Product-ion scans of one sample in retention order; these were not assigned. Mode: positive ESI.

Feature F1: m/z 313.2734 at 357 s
57.0705 100
71.0861 76
85.1016 46
95.0858 37
57.0342 30
81.0703 24
83.0859 22
69.0704 19
109.1014 18
67.0548 14

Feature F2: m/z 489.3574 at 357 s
95.0859 100
107.0858 92
109.1014 79
81.0703 77
119.0857 72
147.1166 62
93.0702 61
121.1013 56
133.1011 56
105.0701 55

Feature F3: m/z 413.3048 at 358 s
161.1323 100
149.1324 59
175.1479 55
107.0858 48
119.0856 45
147.1166 43
159.1167 42
81.0703 40
105.0701 40
95.0858 38

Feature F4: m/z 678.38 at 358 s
515.3190 100
678.3748 64
516.3225 42
347.0948 6
517.3248 5
185.0424 2

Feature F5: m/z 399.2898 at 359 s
161.1324 100
107.0858 62
147.1167 61
119.0856 56
133.1012 55
105.0701 51
159.1168 47
95.0858 47
81.0704 46
149.1324 45

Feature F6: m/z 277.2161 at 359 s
93.0702 100
81.0703 78
67.0548 72
107.0857 61
69.0704 58
81.0339 57
79.0547 54
95.0858 49
95.0494 48
277.2163 41

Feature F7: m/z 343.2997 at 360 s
95.0859 100
109.1015 75
81.0704 67
107.0858 66
121.1014 61
135.1169 44
123.1170 43
137.1326 41
159.1167 37
133.1013 34

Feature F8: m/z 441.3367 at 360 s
95.0859 100
109.1014 67
107.0858 59
133.1012 57
121.1013 56
147.1167 51
81.0704 47
119.0857 44
135.1169 39
161.1324 39

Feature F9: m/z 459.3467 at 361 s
95.0859 100
109.1014 61
121.1013 55
107.0858 54
81.0704 52
133.1012 50
147.1168 44
149.1323 39
119.0856 39
161.1324 34

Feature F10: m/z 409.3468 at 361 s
95.0859 100
109.1014 78
81.0704 59
121.1014 51
135.1167 49
107.0857 49
69.0705 47
149.1324 43
123.1170 42
161.1324 41

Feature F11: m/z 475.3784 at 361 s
95.0859 100
109.1015 82
149.1324 69
121.1013 55
81.0704 55
107.0859 46
135.1169 40
69.0705 39
123.1170 38
93.0704 36

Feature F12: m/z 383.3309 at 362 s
95.0859 100
161.1324 81
107.0858 79
121.1013 77
119.0857 74
81.0703 70
109.1013 70
149.1323 70
135.1168 63
147.1168 61

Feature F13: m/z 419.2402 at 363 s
317.1718 100
137.0596 14
277.1412 14
318.1753 14
335.1822 7
111.0439 3
235.9768 3
121.1008 2
81.0702 2
277.1777 2

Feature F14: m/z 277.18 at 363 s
137.0596 100
93.0702 56
81.0703 38
107.0857 37
79.0547 30
67.0548 22
69.0704 20
121.1012 19
95.0858 19
135.1168 18

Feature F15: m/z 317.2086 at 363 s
317.2074 100
63.8905 93
95.0861 7

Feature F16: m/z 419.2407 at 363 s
317.1721 100
318.1756 49
137.0597 19
335.1828 8
319.1772 5
111.0443 5
235.9772 4
138.0627 4
336.1857 4
135.1169 4

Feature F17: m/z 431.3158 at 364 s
161.1322 100
119.0856 88
95.0858 78
81.0703 76
107.0857 66
105.0701 60
121.1012 59
123.1169 55
133.1011 53
147.1166 48

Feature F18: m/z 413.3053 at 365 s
161.1323 100
119.0857 51
149.1324 50
107.0857 47
175.1480 46
105.0701 43
147.1167 43
133.1012 41
159.1167 40
95.0859 40

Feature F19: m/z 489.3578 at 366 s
109.1014 100
95.0859 94
107.0858 86
121.1013 80
119.0856 72
81.0703 63
133.1013 62
147.1167 57
159.1167 55
135.1169 45

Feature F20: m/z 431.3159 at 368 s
161.1324 100
119.0856 84
95.0858 66
81.0703 65
107.0857 61
121.1012 55
105.0701 51
93.0702 49
123.1169 47
159.1167 45

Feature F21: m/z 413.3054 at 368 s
161.1323 100
175.1480 57
119.0856 47
149.1323 44
107.0857 43
159.1167 43
81.0703 41
105.0701 41
147.1167 41
95.0859 40

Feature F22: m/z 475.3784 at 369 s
109.1014 100
95.0859 98
107.0858 86
121.1014 71
143.1065 70
135.1168 64
125.0961 63
147.1169 63
81.0704 56
119.0857 53

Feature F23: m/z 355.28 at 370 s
81.0703 100
95.0859 92
109.1014 70
67.0548 54
121.1013 50
123.1169 41
83.0860 41
107.0858 38
69.0704 38
133.1011 35

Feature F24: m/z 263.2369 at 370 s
95.0859 100
81.0703 96
67.0548 61
109.1014 60
123.1169 29
121.1013 26
263.2368 25
245.2261 24
93.0703 23
133.1011 22

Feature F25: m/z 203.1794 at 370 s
203.1792 100
95.0858 51
147.1167 43
109.1013 37
107.0857 33
133.1011 21
105.0701 20
161.1322 20
119.0856 19
81.0703 18

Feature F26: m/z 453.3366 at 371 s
109.1013 100
95.0858 94
107.0857 71
121.1012 70
159.1169 67
147.1167 65
119.0857 65
81.0703 62
69.0705 59
133.1011 58

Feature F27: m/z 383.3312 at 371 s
95.0859 100
121.1012 73
81.0703 71
119.0856 70
161.1324 68
135.1168 65
107.0857 63
109.1014 62
191.1793 61
149.1324 60

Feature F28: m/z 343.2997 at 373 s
95.0858 100
81.0703 69
109.1013 64
137.1323 50
123.1169 43
283.2635 42
121.1012 40
135.1167 40
107.0857 34
149.1323 31

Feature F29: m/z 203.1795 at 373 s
203.1792 100
95.0858 54
147.1166 48
109.1013 39
107.0857 34
133.1011 27
119.0856 23
105.0700 21
81.0703 21
161.1323 20

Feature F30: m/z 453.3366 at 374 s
121.1012 100
109.1013 97
133.1011 95
107.0857 84
95.0858 83
147.1166 83
119.0856 82
159.1167 77
203.1792 73
135.1168 70

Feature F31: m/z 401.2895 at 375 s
57.0705 100
71.0860 91
97.0287 85
95.0858 78
85.1016 60
283.2627 45
81.0703 45
109.1013 39
83.0859 35
69.0704 24

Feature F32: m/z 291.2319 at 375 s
93.0702 100
135.1167 93
107.0857 83
121.1012 80
149.1323 56
79.0547 54
81.0703 51
95.0858 46
67.0548 32
109.1013 27

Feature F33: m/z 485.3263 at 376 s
83.0495 100
121.1011 30
135.1166 21
109.1012 12
107.0856 11
55.0548 10
123.1167 9
81.0702 8
133.1013 8
119.0857 8

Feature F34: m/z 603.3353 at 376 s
441.2818 100
423.2705 34
64.0648 22
203.0516 19
442.2850 12
424.2758 4
81.0702 3
95.0858 3

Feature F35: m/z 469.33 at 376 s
95.0859 100
159.1166 69
81.0704 67
109.1013 66
187.1116 60
137.1324 57
69.0705 55
121.1013 36
131.0854 36
123.1169 34

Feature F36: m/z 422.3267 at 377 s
96.0811 100
142.0862 74
69.0705 14
55.0549 11
160.0968 10
114.0914 7
95.0860 4
97.0844 4
109.1013 4
143.0901 4

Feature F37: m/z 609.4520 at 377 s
81.0703 100
95.0858 100
67.0548 58
109.1014 58
197.1320 58
107.0856 56
145.1009 56
183.1165 53
119.0855 53
171.1169 48

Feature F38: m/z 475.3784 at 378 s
109.1014 100
107.0858 93
95.0859 87
121.1013 77
81.0703 58
119.0856 54
135.1169 51
147.1168 46
161.1323 45
125.0961 43

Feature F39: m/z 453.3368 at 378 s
83.0497 100
121.1014 43
107.0859 16
119.0858 16
135.1169 15
109.1015 15
95.0860 14
133.1012 14
147.1169 12
81.0704 11

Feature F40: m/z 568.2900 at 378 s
496.2121 100
63.9334 72
215.0206 58
213.0057 58
227.0211 56
545.2796 50
441.1946 46
197.0114 42
527.2666 40
199.0265 37

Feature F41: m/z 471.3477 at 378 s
83.0497 100
121.1014 38
135.1170 16
109.1015 14
123.1171 13
119.0858 12
107.0859 11
133.1013 11
81.0704 11
95.0860 10

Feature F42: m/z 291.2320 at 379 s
93.0703 100
135.1170 76
107.0859 75
121.1014 70
81.0704 52
79.0548 51
149.1326 44
95.0860 38
67.0549 30
109.1016 22

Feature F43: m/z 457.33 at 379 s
83.0496 100
121.1013 87
109.1014 68
135.1169 64
95.0859 56
107.0858 54
133.1011 48
147.1167 41
81.0704 38
119.0857 34

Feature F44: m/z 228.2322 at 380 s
228.2321 100
88.0761 16
102.0916 9
57.0705 8
74.0606 5
116.1072 4
71.0861 4
95.0860 3
109.1012 3
69.0706 3

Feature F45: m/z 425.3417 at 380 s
95.0858 100
161.1323 83
109.1013 75
107.0857 71
147.1166 67
121.1013 64
135.1167 64
81.0703 63
111.0806 55
205.1584 53

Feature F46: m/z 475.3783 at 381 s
95.0858 100
121.1013 99
135.1168 97
107.0857 87
109.1014 84
161.1323 73
123.1169 73
133.1011 69
147.1168 66
81.0704 63

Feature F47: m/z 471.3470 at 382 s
83.0496 100
121.1012 41
135.1168 19
107.0858 17
109.1014 16
123.1170 14
119.0856 13
133.1010 13
95.0859 13
81.0703 12

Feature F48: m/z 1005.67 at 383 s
531.2979 100
532.3010 20
513.2870 20
511.2770 15
309.1357 11
529.2892 11
512.2878 10
495.2800 9
472.2473 8
413.1974 7

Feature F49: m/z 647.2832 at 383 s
371.0735 100
325.0680 78
372.0763 11
326.0706 8
294.0492 7
353.0616 7
177.0545 2

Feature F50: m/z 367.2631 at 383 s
119.0857 100
95.0859 88
133.1012 85
145.1012 85
107.0858 83
93.0703 83
121.1012 77
109.1014 70
105.0702 69
81.0703 65

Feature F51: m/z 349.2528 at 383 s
119.0856 100
121.1012 93
145.1012 86
93.0702 79
107.0857 74
105.0701 73
95.0858 70
133.1013 64
131.0855 59
109.1014 57

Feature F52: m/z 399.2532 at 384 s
307.2415 100
95.0858 43
353.2477 38
123.1169 37
81.0703 34
161.1322 32
109.1014 32
121.1013 29
185.1322 28
107.0857 27

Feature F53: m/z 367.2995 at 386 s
367.2992 100
95.0858 72
109.1013 62
81.0703 59
161.1323 58
147.1166 53
123.1168 51
107.0857 47
133.1011 45
159.1166 45

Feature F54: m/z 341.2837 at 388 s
135.1167 100
107.0857 71
123.1168 69
121.1012 64
81.0703 58
93.0702 49
95.0858 45
109.1014 41
135.0804 38
205.1584 32

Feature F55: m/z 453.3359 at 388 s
83.0496 100
121.1012 59
147.1166 23
109.1013 21
133.1010 21
107.0858 20
135.1167 19
95.0859 19
119.0856 17
81.0703 14

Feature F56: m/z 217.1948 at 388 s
217.1948 100
109.1013 76
161.1323 67
95.0858 61
121.1012 46
147.1167 45
107.0857 43
123.1169 31
133.1011 28
119.0857 28

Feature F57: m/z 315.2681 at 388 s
109.1014 100
95.0858 80
121.1012 49
107.0857 46
177.1272 44
297.2572 42
81.0703 41
135.1167 39
161.1323 36
147.1167 34

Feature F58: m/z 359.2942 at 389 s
109.1013 100
95.0858 69
121.1012 45
127.1118 44
107.0857 41
133.1012 38
135.1168 30
229.1945 28
189.1634 27
85.0652 26

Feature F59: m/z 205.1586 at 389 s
163.1116 100
107.0857 34
205.1586 32
121.1012 23
119.0856 17
163.1479 15
161.1323 15
149.0961 14
145.1011 14
95.0858 14

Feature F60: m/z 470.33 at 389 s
95.0859 100
69.0705 73
109.1014 65
81.0703 60
133.1012 51
147.1167 50
145.1011 50
171.1166 48
107.0858 45
199.1480 41

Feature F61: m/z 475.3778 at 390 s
95.0858 100
109.1012 99
121.1010 97
135.1166 77
107.0856 75
161.1321 69
123.1167 64
81.0702 61
147.1166 57
133.1010 57

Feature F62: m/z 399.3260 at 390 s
161.1323 100
119.0856 83
95.0859 75
85.0652 74
175.1480 71
107.0857 65
121.1013 64
147.1167 57
133.1012 56
109.1013 54

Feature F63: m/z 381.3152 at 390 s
175.1479 100
161.1322 71
107.0857 50
95.0858 47
159.1166 47
149.1323 47
135.0803 44
119.0856 44
147.1165 41
163.1480 40

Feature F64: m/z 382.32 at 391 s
175.1479 100
161.1323 81
149.1323 64
107.0857 64
95.0858 64
119.0856 57
81.0703 55
159.1167 53
135.0804 52
147.1167 50

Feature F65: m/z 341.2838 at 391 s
95.0858 100
121.1012 92
135.1167 88
107.0857 74
109.1013 68
81.0703 57
189.1635 55
123.1168 55
133.1011 53
93.0701 47

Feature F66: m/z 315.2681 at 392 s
109.1014 100
95.0858 80
315.2677 52
177.1272 45
297.2574 39
135.1167 39
81.0703 39
121.1013 38
107.0857 31
57.0706 30

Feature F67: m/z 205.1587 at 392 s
163.1116 100
107.0858 34
205.1586 30
121.1013 29
119.0857 15
163.1479 14
113.9638 14
149.0960 14
149.1323 14
135.1167 13

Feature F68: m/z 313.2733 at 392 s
57.0706 100
71.0861 66
85.1016 49
95.0859 38
57.0342 30
81.0704 24
109.1014 21
83.0860 19
69.0704 19
107.0858 15

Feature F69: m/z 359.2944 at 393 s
109.1014 100
95.0859 61
121.1013 45
127.1118 43
133.1012 34
107.0858 34
135.1168 28
229.1948 27
189.1635 25
81.0704 24

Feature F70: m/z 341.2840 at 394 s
95.0859 100
121.1013 76
107.0858 71
189.1636 64
109.1014 56
135.1168 45
133.1011 42
123.1169 37
119.0857 35
147.1168 35

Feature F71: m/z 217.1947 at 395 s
217.1946 100
109.1012 68
161.1321 62
95.0857 58
147.1165 47
121.1011 47
107.0856 43
123.1167 31
119.0855 29
81.0702 29

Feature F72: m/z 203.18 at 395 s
203.1790 100
147.1165 71
95.0857 53
109.1012 45
133.1010 41
119.0854 40
161.1321 36
105.0699 30
107.0856 29
121.1010 25

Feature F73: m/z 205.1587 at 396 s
163.1113 100
107.0855 28
205.1583 25
121.1010 19
119.0854 14
163.1477 13
161.1320 13
149.0957 12
145.1008 12
187.1476 12

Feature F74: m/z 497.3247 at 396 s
83.0494 100
121.1010 41
119.0855 18
133.1009 17
135.1166 15
107.0855 12
159.1163 12
109.1012 12
201.1270 10
147.1163 10

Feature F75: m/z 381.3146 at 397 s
175.1477 100
161.1320 74
159.1164 60
107.0856 56
149.1321 55
95.0857 54
135.0802 51
119.0854 50
81.0702 48
147.1165 46

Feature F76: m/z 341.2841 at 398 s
135.1169 100
121.1014 79
123.1169 75
107.0858 69
95.0859 65
81.0704 65
109.1015 53
93.0703 48
135.0806 42
119.0857 32

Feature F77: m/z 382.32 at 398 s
175.1482 100
161.1325 81
95.0859 70
107.0859 67
119.0857 61
149.1325 60
81.0704 59
159.1169 54
135.0805 53
147.1169 52

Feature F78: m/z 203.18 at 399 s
147.1168 100
203.1794 86
95.0859 51
119.0857 49
105.0702 43
133.1012 42
121.1013 35
109.1014 31
161.1323 28
81.0704 24

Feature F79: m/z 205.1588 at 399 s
163.1118 100
107.0859 24
205.1588 24
121.1014 20
119.0858 13
163.1482 12
145.1012 12
149.0961 11
161.1326 11
187.1482 10

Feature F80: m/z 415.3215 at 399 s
191.1430 100
95.0860 86
173.1326 69
135.1170 67
149.1326 61
177.1275 60
121.1014 57
109.1015 56
159.1168 49
147.1169 48

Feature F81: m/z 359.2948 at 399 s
109.1015 100
95.0860 65
121.1013 46
107.0859 40
127.1120 38
133.1013 30
135.1168 29
189.1636 28
81.0704 26
85.0653 26

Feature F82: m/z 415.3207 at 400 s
95.0858 100
191.1427 99
135.1167 82
121.1012 79
173.1322 75
109.1013 70
159.1166 64
107.0857 64
177.1271 63
149.1323 63

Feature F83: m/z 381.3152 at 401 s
175.1478 100
161.1323 84
107.0858 72
95.0857 66
149.1324 60
147.1165 60
119.0855 59
121.1010 58
159.1165 56
135.0801 55

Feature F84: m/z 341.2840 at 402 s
135.1168 100
121.1012 84
81.0703 69
123.1169 69
107.0857 62
95.0858 62
109.1014 52
135.0804 41
93.0702 40
69.0705 35

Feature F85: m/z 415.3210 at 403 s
95.0857 100
191.1427 98
135.1167 85
121.1011 79
173.1321 75
109.1013 72
107.0856 66
177.1272 64
159.1166 62
133.1010 62

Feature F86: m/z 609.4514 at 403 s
81.0702 100
95.0857 92
67.0547 72
145.1010 63
93.0701 57
107.0856 55
119.0856 55
121.1011 53
109.1013 50
183.1166 48

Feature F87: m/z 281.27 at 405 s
95.0858 100
81.0703 95
83.0859 81
69.0704 79
109.1013 71
97.1015 55
67.0548 52
57.0705 37
123.1169 35
55.0549 33

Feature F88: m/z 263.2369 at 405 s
81.0703 100
95.0858 97
109.1013 70
67.0548 62
123.1169 33
263.2361 27
245.2261 24
121.1012 22
93.0702 21
107.0857 20

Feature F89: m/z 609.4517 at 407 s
81.0703 100
95.0859 94
109.1014 75
67.0548 70
145.1010 61
93.0702 60
159.1167 60
107.0856 52
197.1323 51
119.0857 50

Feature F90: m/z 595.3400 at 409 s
529.2820 100
511.2711 65
531.2978 45
495.2395 29
496.2468 22
480.2169 20
530.2852 20
512.2750 14
513.2529 9
532.2999 8

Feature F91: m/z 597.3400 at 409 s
531.2789 100
513.2679 70
533.2935 47
530.2849 44
497.2375 36
532.2906 31
512.2744 31
482.2124 21
496.2412 20
514.2670 20

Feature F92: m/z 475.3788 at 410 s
95.0860 100
109.1015 96
121.1016 72
107.0859 66
135.1170 60
81.0705 57
141.0911 55
133.1016 51
147.1170 50
123.1170 48

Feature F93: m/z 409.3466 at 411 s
409.3465 100
95.0859 37
109.1013 28
149.0961 28
69.0704 25
175.1117 25
81.0703 22
107.0858 18
121.1012 18
97.0651 14

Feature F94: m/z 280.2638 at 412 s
81.0704 100
95.0859 99
69.0705 74
83.0859 71
109.1014 67
67.0548 49
97.1015 48
123.1169 36
121.1013 33
107.0860 32

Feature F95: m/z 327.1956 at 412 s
327.1953 100
227.1064 11
225.0908 11
209.0960 11
295.1693 10
280.1457 8
113.0963 6
235.1113 6
109.1013 6
265.1220 5

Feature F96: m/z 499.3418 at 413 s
83.0495 100
121.1012 38
135.1166 17
107.0857 16
95.0858 14
81.0704 14
119.0855 13
133.1010 12
109.1013 12
55.0549 10

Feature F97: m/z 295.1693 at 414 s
225.0907 100
197.0958 45
295.1695 15
55.0549 13
226.0939 11
83.0860 11
69.0704 6
211.1119 6
218.8689 5
198.0993 5

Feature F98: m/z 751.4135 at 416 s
457.2330 100
703.3909 48
441.2355 35
675.3602 34
500.2487 27
676.3660 26
399.1894 25
718.4140 19
485.2266 18
239.0633 18

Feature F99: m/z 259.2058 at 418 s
175.1481 100
259.2054 42
119.0857 38
201.1637 34
159.1167 32
123.1169 26
145.1012 26
69.0705 26
85.0652 25
133.1012 24

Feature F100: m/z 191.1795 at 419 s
191.1794 100
121.1013 72
95.0859 66
135.1168 58
107.0858 37
109.1014 32
69.0705 25
93.0703 20
149.1325 14
83.0860 14

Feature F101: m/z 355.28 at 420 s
355.2818 100
81.0704 48
95.0859 47
109.1014 30
121.1014 26
67.0548 25
69.0705 24
83.0860 23
123.1170 18
135.1167 17

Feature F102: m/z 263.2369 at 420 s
95.0859 100
81.0703 99
67.0548 77
109.1014 55
123.1169 27
121.1012 23
69.0705 23
83.0860 22
93.0702 21
133.1011 20

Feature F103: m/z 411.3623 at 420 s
95.0859 100
163.1480 87
107.0858 67
121.1013 61
149.1325 50
109.1014 46
189.1637 43
135.1168 43
81.0704 40
161.1324 28

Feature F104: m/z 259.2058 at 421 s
175.1483 100
259.2059 39
159.1170 39
201.1637 38
119.0858 37
145.1013 35
133.1014 29
69.0705 28
123.1171 28
161.1328 24

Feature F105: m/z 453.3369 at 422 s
121.1014 100
95.0860 97
81.0704 92
109.1015 88
107.0859 85
83.0497 67
159.1169 67
147.1169 65
105.0702 62
133.1013 62

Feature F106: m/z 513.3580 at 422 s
83.0497 100
121.1015 36
135.1170 15
107.0859 15
119.0858 14
133.1014 14
109.1015 13
81.0705 13
95.0860 12
147.1171 11

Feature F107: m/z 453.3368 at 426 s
83.0496 100
121.1013 91
95.0859 90
109.1015 81
107.0859 74
81.0704 74
159.1167 62
147.1170 59
133.1013 58
119.0856 53

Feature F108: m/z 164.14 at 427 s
164.1433 100
113.9639 72
131.9743 21
72.9377 19
90.9481 8
135.0440 5
145.0284 2
136.0474 2
107.0858 2
117.0337 2

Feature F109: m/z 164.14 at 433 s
164.1433 100
113.9639 74
131.9742 23
72.9377 20
90.9481 8
107.0858 2
114.9650 2
154.9900 2
133.9535 2

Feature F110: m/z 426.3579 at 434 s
96.0811 100
142.0862 78
69.0705 26
95.0859 18
381.3149 15
55.0549 14
109.1014 14
160.0967 12
107.0858 12
81.0703 12

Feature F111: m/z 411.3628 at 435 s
189.1638 100
95.0859 81
135.1170 58
109.1014 57
411.3625 56
121.1015 50
203.1796 48
107.0858 45
81.0704 38
133.1013 37

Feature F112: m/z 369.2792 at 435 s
323.2730 100
95.0859 54
123.1168 53
81.0703 42
109.1013 37
135.1168 36
107.0857 36
121.1012 34
147.1167 34
199.1479 33

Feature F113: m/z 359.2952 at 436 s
109.1014 100
95.0859 76
121.1014 56
107.0858 40
81.0704 37
127.1120 36
133.1013 33
135.1168 30
147.1166 27
189.1638 27

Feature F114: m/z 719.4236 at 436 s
719.4227 100
441.2351 20
370.1981 8
442.2395 3
163.0477 2
94.0266 1
371.2025 1
301.1771 1
663.3618 1
344.2216 1

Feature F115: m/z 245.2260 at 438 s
245.2260 100
189.1635 52
175.1479 49
163.1479 40
95.0858 39
109.1013 38
149.1323 34
135.1167 31
123.1168 31
121.1012 30

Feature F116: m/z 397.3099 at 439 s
161.1322 100
149.1322 51
95.0858 42
147.1166 41
81.0703 39
107.0857 39
175.1478 35
121.1012 35
119.0855 34
159.1165 29

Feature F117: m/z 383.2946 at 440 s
147.1168 100
105.0702 91
161.1325 76
95.0859 75
107.0858 73
109.1015 71
121.1014 67
81.0704 65
159.1167 63
149.1324 61

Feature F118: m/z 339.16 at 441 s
191.0008 100
176.9852 59
187.0059 34
205.0164 28
171.0110 22
172.9902 22
159.0111 20
201.0217 19
227.0370 19
173.0265 18

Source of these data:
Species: Euphorbiaceae
Instrument: Q-Exactive Plus
Preparation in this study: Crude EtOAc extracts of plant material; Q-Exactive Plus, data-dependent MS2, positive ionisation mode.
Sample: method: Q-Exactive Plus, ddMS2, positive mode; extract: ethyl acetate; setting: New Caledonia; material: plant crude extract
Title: New Caledonian Euphorbiaceae part1
Keywords: euphorbiaceae, new-caledonia
Repository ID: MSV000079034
